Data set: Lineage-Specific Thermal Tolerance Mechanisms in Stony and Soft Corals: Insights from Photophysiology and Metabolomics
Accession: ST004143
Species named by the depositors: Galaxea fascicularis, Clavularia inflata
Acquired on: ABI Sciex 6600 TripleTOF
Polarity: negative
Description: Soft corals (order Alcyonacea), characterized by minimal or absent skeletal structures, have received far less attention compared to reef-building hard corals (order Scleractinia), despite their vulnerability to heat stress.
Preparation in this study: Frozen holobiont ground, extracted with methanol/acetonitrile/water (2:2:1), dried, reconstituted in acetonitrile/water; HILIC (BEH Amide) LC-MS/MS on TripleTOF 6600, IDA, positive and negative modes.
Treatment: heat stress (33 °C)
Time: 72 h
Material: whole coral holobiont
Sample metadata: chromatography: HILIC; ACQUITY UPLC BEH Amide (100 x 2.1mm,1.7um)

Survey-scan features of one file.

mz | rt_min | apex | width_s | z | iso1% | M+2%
316.156 | 0.54 | 1.3e7 | 2 | - | - | -
323.089 | 0.54 | 1.2e7 | 2 | - | - | -
98.025 | 0.54 | 1.1e7 | 3 | - | - | -
472.235 | 0.55 | 3.6e8 | 3 | 1 | 29 | -
376.152 | 0.55 | 5.4e7 | 3 | - | - | -
223.029 | 0.55 | 5.2e7 | 3 | - | - | -
315.197 | 0.55 | 4.5e7 | 3 | 1 | 23 | -
345.244 | 0.55 | 3.9e7 | 3 | - | - | -
126.056 | 0.55 | 3.3e7 | 3 | - | - | -
313.181 | 0.55 | 3.3e7 | 4 | - | - | -
414.229 | 0.55 | 2.9e7 | 3 | - | - | -
449.219 | 0.55 | 2.9e7 | 2 | - | - | -
331.192 | 0.55 | 2.7e7 | 3 | 1 | 20 | -
239.060 | 0.55 | 2.6e7 | 3 | - | - | -
389.197 | 0.55 | 2.5e7 | 5 | 1 | 24 | -
371.186 | 0.55 | 1.6e7 | 3 | - | - | -
544.256 | 0.55 | 1.5e7 | 3 | - | - | -
391.213 | 0.55 | 1.4e7 | 2 | - | - | -
425.174 | 0.55 | 1.2e7 | 2 | - | - | -
100.934 | 0.55 | 1.2e7 | 5 | - | - | -
513.322 | 0.55 | 1.1e7 | 3 | - | - | -
373.202 | 0.56 | 1.0e8 | 3 | 1 | 26 | -
433.224 | 0.56 | 5.6e7 | 3 | 1 | 25 | -
534.490 | 0.56 | 3.4e7 | 2 | - | - | -
629.349 | 0.56 | 3.3e7 | 2 | 1 | 52 | -
590.447 | 0.56 | 3.3e7 | 4 | 1 | 37 | -
604.463 | 0.56 | 2.6e7 | 3 | 1 | 35 | -
210.077 | 0.56 | 2.4e7 | 3 | - | - | -
618.478 | 0.56 | 1.9e7 | 3 | 1 | 36 | -
491.230 | 0.56 | 1.1e7 | 2 | - | - | -
531.241 | 0.57 | 2.6e7 | 3 | 1 | 39 | -
588.432 | 0.57 | 2.5e7 | 3 | 1 | 36 | -
110.976 | 0.58 | 7.4e7 | 4 | - | - | -
171.012 | 0.58 | 3.0e7 | 7 | - | - | -
455.175 | 0.58 | 2.7e7 | 3 | 1 | 25 | -
180.034 | 0.58 | 2.7e7 | 5 | - | - | -
351.221 | 0.58 | 2.0e7 | 3 | 1 | 17 | -
565.246 | 0.58 | 1.9e7 | 3 | 1 | 39 | -
194.046 | 0.58 | 1.7e7 | 3 | - | - | -
645.344 | 0.58 | 1.4e7 | 3 | 1 | 45 | -
146.966 | 0.58 | 1.1e7 | 2 | - | - | -
347.187 | 0.60 | 2.0e7 | 3 | - | - | -
209.057 | 0.60 | 1.8e7 | 2 | - | - | -
621.453 | 0.60 | 1.7e7 | 3 | - | - | -
196.911 | 0.61 | 1.4e8 | 3 | 1 | 3 | -
405.192 | 0.61 | 9.3e7 | 3 | - | - | -
588.500 | 0.61 | 6.5e7 | 2 | 1 | 41 | -
468.188 | 0.61 | 4.0e7 | 3 | - | - | -
329.176 | 0.61 | 2.2e7 | 3 | - | - | -
311.166 | 0.61 | 2.2e7 | 3 | 1 | 26 | -
841.514 | 0.61 | 1.6e7 | 3 | - | - | -
345.171 | 0.61 | 1.6e7 | 3 | - | - | -
285.150 | 0.61 | 1.6e7 | 2 | - | - | -
292.125 | 0.61 | 1.4e7 | 4 | 2 | 36 | -
267.176 | 0.61 | 1.4e7 | 3 | - | - | -
279.117 | 0.61 | 1.2e7 | 5 | 2 | 28 | -
431.293 | 0.62 | 8.3e8 | 5 | 1 | 27 | -
327.160 | 0.62 | 5.9e7 | 2 | 1 | 25 | -
387.182 | 0.62 | 4.8e7 | 2 | 1 | 27 | -
403.297 | 0.62 | 4.8e7 | 4 | - | - | -
807.530 | 0.62 | 3.8e7 | 3 | - | - | -
441.169 | 0.62 | 3.4e7 | 3 | - | - | -
811.470 | 0.62 | 2.4e7 | 3 | - | - | -
283.171 | 0.62 | 2.2e7 | 2 | - | - | -
445.309 | 0.62 | 2.2e7 | 5 | - | - | -
503.188 | 0.62 | 1.5e7 | 3 | - | - | -
839.499 | 0.62 | 1.5e7 | 3 | 1 | 65 | -
281.285 | 0.62 | 1.2e7 | 4 | - | - | -
359.296 | 0.63 | 2.0e8 | 2 | - | - | -
331.264 | 0.63 | 1.1e8 | 7 | - | - | -
937.514 | 0.63 | 2.3e7 | 3 | 1 | 67 | 26
865.514 | 0.63 | 2.2e7 | 3 | - | - | -
236.990 | 0.63 | 1.4e7 | 4 | - | - | -
736.518 | 0.63 | 1.1e7 | 3 | - | - | -
809.545 | 0.64 | 4.6e7 | 3 | - | - | -
413.164 | 0.64 | 2.1e7 | 3 | - | - | -
791.499 | 0.64 | 1.6e7 | 5 | - | - | -
418.264 | 0.64 | 1.3e7 | 4 | - | - | -
405.278 | 0.65 | 9.4e9 | 3 | 1 | 23 | 4
403.262 | 0.65 | 6.7e9 | 4 | 1 | 23 | -
377.246 | 0.65 | 2.2e9 | 3 | 1 | 20 | 3
391.262 | 0.65 | 1.8e9 | 3 | 1 | 21 | 3
417.278 | 0.65 | 6.3e8 | 5 | 1 | 25 | -
389.246 | 0.65 | 4.6e8 | 4 | 1 | 23 | -
419.294 | 0.65 | 2.6e8 | 3 | 1 | 25 | 3
267.269 | 0.65 | 1.3e8 | 4 | 1 | 20 | -
433.310 | 0.65 | 1.2e8 | 3 | 1 | 33 | -
375.231 | 0.65 | 8.9e7 | 4 | 1 | 19 | -
435.288 | 0.65 | 4.4e7 | 2 | - | - | -
408.243 | 0.65 | 4.1e7 | 3 | - | - | -
401.246 | 0.65 | 2.9e7 | 5 | 1 | 21 | -
509.087 | 0.65 | 2.4e7 | 3 | 1 | 23 | -
437.305 | 0.65 | 2.3e7 | 3 | - | - | -
429.278 | 0.65 | 2.1e7 | 5 | 1 | 33 | -
392.249 | 0.65 | 1.8e7 | 3 | - | - | -
435.203 | 0.65 | 1.7e7 | 3 | - | - | -
101.321 | 0.65 | 1.5e7 | 2 | - | - | -
337.206 | 0.65 | 1.4e7 | 4 | - | - | -
434.258 | 0.65 | 1.2e7 | 3 | - | - | -
253.254 | 0.65 | 1.1e7 | 4 | - | - | -
100.817 | 0.65 | 1.1e7 | 4 | - | - | -
227.202 | 0.66 | 6.6e7 | 3 | 1 | 16 | 24
273.186 | 0.66 | 4.4e7 | 5 | 1 | 27 | -
319.228 | 0.66 | 3.0e7 | 5 | - | - | -
365.270 | 0.66 | 2.5e7 | 9 | 1 | 33 | -
413.291 | 0.66 | 1.8e7 | 5 | - | - | -
225.186 | 0.66 | 1.7e7 | 3 | - | - | -
347.259 | 0.66 | 1.1e7 | 5 | - | - | -
259.243 | 0.66 | 1.0e7 | 3 | - | - | -
763.468 | 0.67 | 1.9e8 | 4 | - | - | -
765.483 | 0.67 | 1.5e8 | 4 | 1 | 45 | -
335.223 | 0.67 | 3.2e7 | 10 | - | - | -
793.515 | 0.67 | 2.4e7 | 5 | - | - | -
505.203 | 0.67 | 1.5e7 | 3 | - | - | -
750.553 | 0.68 | 2.4e7 | 4 | 1 | 49 | 20
333.207 | 0.68 | 2.1e7 | 11 | - | - | -
736.538 | 0.69 | 1.5e7 | 4 | 1 | 43 | 19
180.981 | 0.69 | 1.4e7 | 9 | - | - | -
92.025 | 0.72 | 2.8e7 | 9 | 1 | 5 | -
83.025 | 0.72 | 2.7e7 | 9 | - | - | -
303.233 | 0.73 | 1.1e9 | 8 | 1 | 21 | 2
116.929 | 0.73 | 3.7e7 | 11 | - | - | -
301.217 | 0.74 | 4.4e8 | 5 | 1 | 23 | -
281.249 | 0.74 | 1.7e8 | 8 | 1 | 22 | 3
327.233 | 0.74 | 1.3e8 | 4 | 1 | 23 | 2
85.004 | 0.74 | 1.2e8 | 7 | - | - | -
194.046 | 0.74 | 1.1e7 | 8 | - | - | -
279.233 | 0.75 | 3.2e8 | 4 | 1 | 20 | 2
283.264 | 0.75 | 1.6e8 | 5 | 1 | 18 | 2
92.026 | 0.75 | 2.3e7 | 4 | 1 | 7 | -
275.202 | 0.77 | 3.2e8 | 4 | 1 | 19 | 2
277.217 | 0.77 | 2.2e8 | 4 | 1 | 21 | -
309.207 | 0.77 | 1.0e7 | 9 | 1 | 21 | -
106.041 | 0.77 | 1.0e7 | 11 | - | - | -
255.233 | 0.78 | 8.8e8 | 3 | 1 | 17 | 2
253.217 | 0.78 | 3.8e8 | 3 | 1 | 18 | 3
251.202 | 0.79 | 6.3e7 | 3 | 1 | 18 | -
150.922 | 0.79 | 2.9e7 | 9 | - | - | -
148.924 | 0.79 | 2.8e7 | 9 | - | - | -
241.217 | 0.79 | 2.4e7 | 3 | 1 | 19 | -
299.202 | 0.79 | 1.5e7 | 3 | 1 | 17 | -
431.293 | 0.80 | 3.0e8 | 5 | 1 | 27 | 4
249.186 | 0.80 | 6.3e7 | 3 | 1 | 17 | -
227.202 | 0.82 | 3.0e8 | 3 | 1 | 15 | -
417.278 | 0.82 | 2.0e8 | 5 | 1 | 25 | 3
317.212 | 0.83 | 8.3e7 | 3 | 1 | 21 | 2
225.186 | 0.83 | 7.2e7 | 3 | 1 | 14 | -
403.262 | 0.84 | 2.1e9 | 4 | 1 | 23 | 2
80.917 | 0.84 | 2.0e8 | 2 | - | - | -
78.919 | 0.84 | 1.9e8 | 2 | - | - | -
267.269 | 0.84 | 3.3e7 | 4 | 1 | 20 | -
503.188 | 0.84 | 1.9e7 | 3 | 1 | 29 | -
389.246 | 0.85 | 1.3e8 | 4 | 1 | 23 | -
273.186 | 0.85 | 1.0e8 | 3 | 1 | 18 | -
229.196 | 0.85 | 3.2e7 | 3 | 1 | 19 | -
441.322 | 0.85 | 2.7e7 | 3 | - | - | -
393.301 | 0.85 | 1.9e7 | 4 | 1 | 30 | -
375.231 | 0.85 | 1.5e7 | 4 | 1 | 23 | -
175.149 | 0.85 | 1.2e7 | 3 | - | - | -
106.981 | 0.86 | 6.7e7 | 5 | 1 | 3 | 6
78.919 | 0.88 | 2.5e9 | 5 | - | - | -
80.917 | 0.91 | 2.7e9 | 5 | - | - | -
180.842 | 0.91 | 5.1e7 | 11 | - | - | -
178.844 | 0.93 | 5.1e7 | 11 | - | - | -
160.843 | 0.93 | 3.9e7 | 6 | - | - | -
624.312 | 0.93 | 3.1e7 | 7 | 1 | 32 | 101
158.845 | 0.93 | 1.7e7 | 7 | - | - | -
162.841 | 0.94 | 2.0e7 | 7 | - | - | -
238.754 | 0.94 | 1.6e7 | 8 | - | - | -
240.751 | 0.94 | 1.4e7 | 9 | - | - | -
80.917 | 0.95 | 2.8e9 | 7 | - | - | -
78.919 | 0.95 | 2.6e9 | 5 | - | - | -
106.981 | 0.95 | 3.8e7 | 7 | - | - | -
182.825 | 0.96 | 1.7e7 | 9 | - | - | -
78.919 | 0.98 | 2.3e9 | 5 | - | - | -
668.339 | 0.99 | 2.4e7 | 4 | 1 | 36 | 98
83.025 | 1.01 | 1.5e7 | 3 | - | - | -
937.514 | 1.01 | 1.0e7 | 9 | 1 | 60 | 23
122.976 | 1.02 | 3.5e7 | 5 | - | - | -
319.228 | 1.02 | 1.5e7 | 9 | 1 | 22 | -
317.212 | 1.04 | 1.4e7 | 8 | 1 | 28 | -
126.971 | 1.06 | 2.6e7 | 55 | 1 | 6 | 39
365.270 | 1.06 | 1.7e7 | 11 | - | - | -
335.223 | 1.07 | 7.5e7 | 6 | 1 | 20 | 2
83.025 | 1.07 | 2.7e7 | 7 | - | - | -
865.513 | 1.07 | 1.9e7 | 9 | 1 | 53 | 22
129.056 | 1.07 | 1.3e7 | 9 | - | - | -
85.004 | 1.09 | 1.0e8 | 9 | - | - | -
333.207 | 1.09 | 2.4e7 | 9 | 1 | 25 | -
349.202 | 1.09 | 1.2e7 | 6 | 1 | 22 | -
182.997 | 1.10 | 8.1e7 | 9 | 1 | 5 | 6
433.309 | 1.12 | 4.6e7 | 9 | 1 | 26 | 5
116.929 | 1.12 | 3.8e7 | 9 | - | - | -
80.917 | 1.13 | 6.7e7 | 7 | - | - | -
505.203 | 1.13 | 1.2e7 | 11 | 1 | 46 | -
419.293 | 1.15 | 9.4e7 | 9 | 1 | 24 | 4
78.919 | 1.15 | 5.8e7 | 7 | - | - | -
405.278 | 1.16 | 3.5e9 | 9 | 1 | 23 | 3
391.262 | 1.16 | 5.8e8 | 10 | 1 | 22 | 3
92.025 | 1.16 | 2.6e7 | 4 | - | - | -
379.252 | 1.17 | 2.1e7 | 11 | 1 | 12 | -
122.976 | 1.20 | 5.4e7 | 38 | 1 | 3 | -
952.685 | 1.20 | 1.3e7 | 8 | 1 | 55 | -
574.433 | 1.21 | 2.0e7 | 20 | 1 | 37 | -
116.929 | 1.22 | 4.3e7 | 63 | - | - | -
83.025 | 1.22 | 3.2e7 | 17 | - | - | -
93.009 | 1.22 | 1.2e7 | 13 | 1 | 7 | -
106.981 | 1.22 | 1.2e7 | 5 | - | - | -
377.246 | 1.24 | 6.5e8 | 11 | 1 | 22 | -
85.004 | 1.24 | 1.2e8 | 14 | - | - | -
309.207 | 1.24 | 1.8e7 | 8 | 1 | 19 | -
560.417 | 1.24 | 1.0e7 | 13 | 1 | 34 | -
92.025 | 1.25 | 2.8e7 | 7 | - | - | -
311.223 | 1.25 | 1.4e7 | 9 | 1 | 21 | -
103.015 | 1.25 | 1.3e7 | 81 | - | - | -
91.030 | 1.25 | 1.0e7 | 16 | - | - | -
791.499 | 1.27 | 1.2e7 | 13 | 1 | 49 | -
794.518 | 1.27 | 1.1e7 | 12 | 1 | 40 | -
78.919 | 1.28 | 2.5e7 | 5 | - | - | -
196.062 | 1.29 | 3.5e7 | 9 | 1 | 9 | -
240.051 | 1.29 | 1.5e7 | 9 | 1 | 13 | -
149.995 | 1.30 | 4.8e7 | 94 | - | - | -
92.025 | 1.30 | 2.6e7 | 7 | - | - | -
793.514 | 1.30 | 2.3e7 | 14 | - | - | -
307.192 | 1.30 | 1.5e7 | 13 | 1 | 21 | -
763.468 | 1.31 | 1.6e8 | 13 | 1 | 44 | -
765.483 | 1.31 | 1.5e8 | 13 | 1 | 43 | 14
546.402 | 1.31 | 6.0e7 | 14 | 1 | 32 | 7
391.213 | 1.32 | 2.3e7 | 15 | - | - | -
553.269 | 1.33 | 1.0e8 | 7 | 1 | 29 | 6
125.036 | 1.34 | 1.1e8 | 5 | 1 | 6 | -
92.025 | 1.35 | 2.7e7 | 3 | - | - | -
737.452 | 1.35 | 1.2e7 | 13 | - | - | -
92.025 | 1.41 | 2.9e7 | 5 | - | - | -
333.207 | 1.42 | 2.6e7 | 8 | 1 | 22 | -
195.103 | 1.43 | 1.7e7 | 7 | 1 | 13 | -
85.004 | 1.44 | 1.1e8 | 6 | - | - | -
351.218 | 1.45 | 2.5e7 | 9 | 1 | 23 | 4
750.552 | 1.46 | 3.0e7 | 7 | 1 | 49 | 21
736.537 | 1.50 | 1.4e7 | 8 | 1 | 48 | 22
393.301 | 1.50 | 1.1e7 | 6 | 1 | 25 | -
85.004 | 1.53 | 1.1e8 | 5 | - | - | -
111.020 | 1.53 | 8.6e7 | 5 | 1 | 5 | -
83.025 | 1.56 | 2.7e7 | 10 | - | - | -
92.025 | 1.59 | 2.6e7 | 7 | - | - | -
126.971 | 1.64 | 2.0e7 | 4 | - | - | -
572.417 | 1.68 | 2.2e7 | 8 | 1 | 33 | -
126.971 | 1.71 | 2.2e7 | 9 | - | - | -
92.025 | 1.72 | 2.8e7 | 7 | - | - | -
83.025 | 1.72 | 2.8e7 | 5 | - | - | -
365.270 | 1.72 | 1.9e7 | 6 | 1 | 26 | 4
544.386 | 1.75 | 8.7e7 | 7 | 1 | 32 | -
607.382 | 1.75 | 1.0e7 | 7 | 1 | 36 | -
83.025 | 1.76 | 2.7e7 | 5 | - | - | -
92.025 | 1.77 | 2.9e7 | 5 | - | - | -
241.083 | 1.80 | 1.2e7 | 7 | 1 | 11 | -
196.011 | 1.81 | 2.1e7 | 11 | - | - | -
85.004 | 1.82 | 1.1e8 | 11 | - | - | -
201.150 | 1.84 | 1.0e7 | 5 | 1 | 14 | -
255.233 | 1.88 | 4.0e7 | 39 | 1 | 17 | 2
253.093 | 1.89 | 3.6e7 | 7 | 1 | 11 | -
569.297 | 1.89 | 1.3e7 | 6 | 1 | 33 | -
196.061 | 1.89 | 1.3e7 | 8 | - | - | -
509.276 | 1.90 | 3.0e7 | 6 | 1 | 32 | -
552.282 | 1.90 | 2.4e7 | 7 | 1 | 24 | -
273.186 | 1.90 | 2.0e7 | 6 | 1 | 19 | 4
170.997 | 1.90 | 1.4e7 | 15 | - | - | -
91.030 | 1.90 | 1.2e7 | 40 | - | - | -
275.202 | 1.92 | 4.0e7 | 7 | 1 | 20 | 2
511.292 | 1.92 | 1.5e7 | 6 | 1 | 31 | -
554.298 | 1.92 | 1.2e7 | 6 | 1 | 24 | -
602.464 | 1.92 | 1.1e7 | 6 | 1 | 38 | 10
85.004 | 1.95 | 1.2e8 | 23 | - | - | -
782.616 | 1.95 | 6.2e7 | 7 | 1 | 52 | 14
588.449 | 1.95 | 1.3e7 | 6 | 1 | 35 | 9
161.046 | 1.95 | 1.1e7 | 70 | - | - | -
305.176 | 1.96 | 2.3e7 | 3 | 1 | 19 | -
287.165 | 1.96 | 1.0e7 | 3 | 1 | 26 | -
574.433 | 1.97 | 2.1e8 | 6 | 1 | 37 | 8
768.600 | 1.97 | 1.5e7 | 6 | 1 | 47 | 15
610.407 | 1.97 | 1.0e7 | 10 | 1 | 36 | 35
256.086 | 1.98 | 3.3e7 | 7 | 1 | 8 | 4
196.066 | 1.98 | 2.9e7 | 7 | 1 | 6 | 8
239.071 | 1.98 | 2.3e7 | 7 | 1 | 8 | 4
96.960 | 1.98 | 1.7e7 | 7 | - | - | -
182.049 | 1.99 | 3.1e8 | 8 | 1 | 6 | 4
560.417 | 2.00 | 8.6e7 | 5 | 1 | 37 | 7
726.553 | 2.01 | 4.4e7 | 5 | 1 | 45 | 12
91.030 | 2.03 | 1.4e7 | 6 | - | - | -
546.402 | 2.04 | 4.6e8 | 5 | 1 | 32 | 7
582.378 | 2.04 | 2.4e7 | 5 | 1 | 31 | 31
609.397 | 2.04 | 1.9e7 | 6 | - | - | -
90.010 | 2.04 | 1.2e7 | 62 | - | - | -
79.030 | 2.04 | 1.0e7 | 61 | - | - | -
215.002 | 2.05 | 1.1e8 | 18 | 1 | 9 | 5
212.002 | 2.05 | 7.1e7 | 17 | 1 | 10 | -
712.537 | 2.05 | 1.7e7 | 5 | 1 | 51 | 13
532.386 | 2.07 | 4.7e7 | 5 | 1 | 29 | 6
245.013 | 2.09 | 3.3e7 | 18 | 1 | 11 | 2
518.370 | 2.09 | 2.4e7 | 5 | 1 | 30 | 6
242.013 | 2.10 | 2.1e7 | 18 | 1 | 11 | 6
196.061 | 2.10 | 1.2e7 | 15 | - | - | -
230.013 | 2.10 | 1.2e7 | 20 | 1 | 12 | 5
283.264 | 2.11 | 3.5e7 | 49 | 1 | 20 | 2
92.025 | 2.16 | 3.3e7 | 14 | - | - | -
91.030 | 2.17 | 1.5e7 | 34 | - | - | -
93.009 | 2.17 | 1.2e7 | 65 | - | - | -
92.025 | 2.22 | 3.3e7 | 4 | - | - | -
1069.557 | 2.23 | 2.0e7 | 7 | 1 | 70 | 31
83.025 | 2.26 | 2.6e7 | 7 | - | - | -
83.025 | 2.30 | 2.6e7 | 6 | - | - | -
854.629 | 2.36 | 5.3e7 | 4 | 1 | 57 | 12
780.592 | 2.36 | 3.8e7 | 5 | 1 | 48 | 14
92.025 | 2.36 | 3.4e7 | 9 | - | - | -
837.613 | 2.36 | 3.3e7 | 4 | 1 | 56 | 16
750.545 | 2.37 | 7.1e7 | 5 | 1 | 47 | -
840.614 | 2.37 | 1.6e7 | 4 | - | - | -
748.529 | 2.37 | 1.4e7 | 5 | 1 | 47 | -
766.577 | 2.37 | 1.3e7 | 4 | 1 | 50 | -
826.598 | 2.38 | 2.1e7 | 4 | 1 | 62 | -
809.583 | 2.38 | 1.5e7 | 4 | 1 | 46 | 16
736.531 | 2.38 | 1.1e7 | 5 | 1 | 42 | -
858.610 | 2.39 | 2.6e7 | 4 | 1 | 52 | 18
784.575 | 2.39 | 1.1e7 | 3 | 1 | 60 | 21
842.594 | 2.40 | 1.1e7 | 4 | 1 | 43 | -
85.004 | 2.41 | 1.0e8 | 5 | - | - | -
844.608 | 2.41 | 1.1e7 | 5 | 1 | 48 | -
92.025 | 2.42 | 3.7e7 | 9 | - | - | -
83.025 | 2.42 | 2.5e7 | 5 | - | - | -
93.009 | 2.42 | 1.1e7 | 17 | - | - | -
764.524 | 2.42 | 1.1e7 | 5 | 1 | 44 | -
816.576 | 2.43 | 2.2e7 | 5 | 1 | 49 | -
742.540 | 2.43 | 1.9e7 | 5 | 1 | 49 | -
818.592 | 2.43 | 1.9e7 | 5 | 1 | 46 | 11
799.562 | 2.43 | 1.5e7 | 4 | 1 | 40 | -
744.555 | 2.43 | 1.5e7 | 5 | 1 | 44 | 13
801.576 | 2.43 | 1.4e7 | 5 | 1 | 41 | -
90.010 | 2.43 | 1.1e7 | 14 | - | - | -
766.539 | 2.47 | 1.6e7 | 9 | 1 | 48 | -
106.041 | 2.47 | 1.1e7 | 36 | - | - | -
79.030 | 2.47 | 1.0e7 | 29 | - | - | -
782.535 | 2.52 | 1.2e7 | 6 | 1 | 55 | 20
555.285 | 2.54 | 3.1e8 | 7 | 1 | 28 | 6
83.025 | 2.54 | 2.8e7 | 7 | - | - | -
931.542 | 2.55 | 1.4e7 | 13 | 1 | 55 | -
217.003 | 2.59 | 2.3e7 | 10 | 1 | 6 | -
201.026 | 2.59 | 2.2e7 | 11 | 1 | 14 | 16
957.558 | 2.59 | 2.0e7 | 19 | 1 | 58 | 23
955.543 | 2.59 | 1.4e7 | 19 | 1 | 59 | -
168.034 | 2.60 | 3.0e7 | 5 | 1 | 4 | 5
92.025 | 2.61 | 3.6e7 | 5 | - | - | -
83.025 | 2.61 | 2.4e7 | 5 | - | - | -
535.305 | 2.61 | 1.4e7 | 3 | 1 | 29 | -
180.034 | 2.62 | 3.3e7 | 5 | 1 | 6 | 4
1019.550 | 2.63 | 1.8e7 | 3 | 1 | 66 | 57
1005.535 | 2.64 | 1.4e7 | 3 | 1 | 54 | 44
991.519 | 2.65 | 3.6e8 | 3 | 1 | 58 | -
667.410 | 2.65 | 4.1e7 | 3 | 1 | 37 | 8
110.170 | 2.65 | 1.1e7 | 3 | 3 | 13 | -
993.532 | 2.66 | 4.9e8 | 4 | 1 | 56 | 45
979.519 | 2.68 | 1.8e7 | 4 | 1 | 70 | 62
965.504 | 2.69 | 2.6e8 | 3 | 1 | 57 | -
134.895 | 2.69 | 2.3e7 | 13 | - | - | -
967.518 | 2.70 | 4.3e8 | 4 | 1 | 55 | 59
92.025 | 2.70 | 3.4e7 | 4 | - | - | -
83.025 | 2.70 | 1.7e7 | 5 | - | - | -
224.033 | 2.70 | 1.2e7 | 11 | 1 | 8 | 25
107.503 | 2.70 | 1.1e7 | 3 | 3 | 20 | -
643.161 | 2.71 | 3.6e7 | 4 | 1 | 53 | 53
707.307 | 2.71 | 2.2e7 | 6 | 1 | 32 | 36
705.290 | 2.71 | 1.2e7 | 7 | 1 | 37 | -
134.047 | 2.71 | 1.2e7 | 3 | - | - | -
124.991 | 2.71 | 1.1e7 | 9 | - | - | -
945.531 | 2.72 | 2.6e7 | 4 | 1 | 50 | -
943.519 | 2.72 | 2.5e7 | 4 | 1 | 61 | -
947.547 | 2.72 | 2.1e7 | 3 | 1 | 51 | -
481.258 | 2.72 | 2.1e7 | 3 | 1 | 24 | -
949.560 | 2.72 | 1.1e7 | 4 | 1 | 48 | -
627.285 | 2.73 | 2.0e7 | 3 | 1 | 41 | -
92.928 | 2.74 | 3.1e7 | 9 | - | - | -
144.870 | 2.74 | 1.4e7 | 19 | - | - | -
124.991 | 2.74 | 1.4e7 | 19 | - | - | -
134.047 | 2.75 | 6.0e7 | 5 | 1 | 6 | -
196.029 | 2.76 | 4.7e7 | 5 | 1 | 6 | 5
94.925 | 2.76 | 2.1e7 | 17 | - | - | -
146.867 | 2.79 | 1.3e7 | 20 | - | - | -
279.039 | 2.81 | 3.9e7 | 9 | 1 | 9 | 33
83.025 | 2.81 | 1.7e7 | 6 | - | - | -
243.062 | 2.81 | 1.6e7 | 9 | 1 | 10 | -
555.285 | 2.82 | 8.5e8 | 3 | 1 | 28 | 6
613.230 | 2.82 | 1.2e7 | 3 | 1 | 39 | 60
673.172 | 2.83 | 1.2e7 | 4 | 1 | 56 | 51
527.254 | 2.87 | 3.3e7 | 3 | 1 | 26 | -
658.172 | 2.88 | 3.3e7 | 4 | 1 | 50 | 50
83.025 | 2.88 | 2.0e7 | 5 | - | - | -
678.415 | 2.88 | 1.5e7 | 3 | 1 | 44 | 43
628.423 | 2.88 | 1.3e7 | 3 | 1 | 46 | 13
135.031 | 2.90 | 1.7e8 | 4 | 1 | 5 | -
130.889 | 2.90 | 7.1e7 | 15 | - | - | -
92.025 | 2.90 | 2.9e7 | 17 | - | - | -
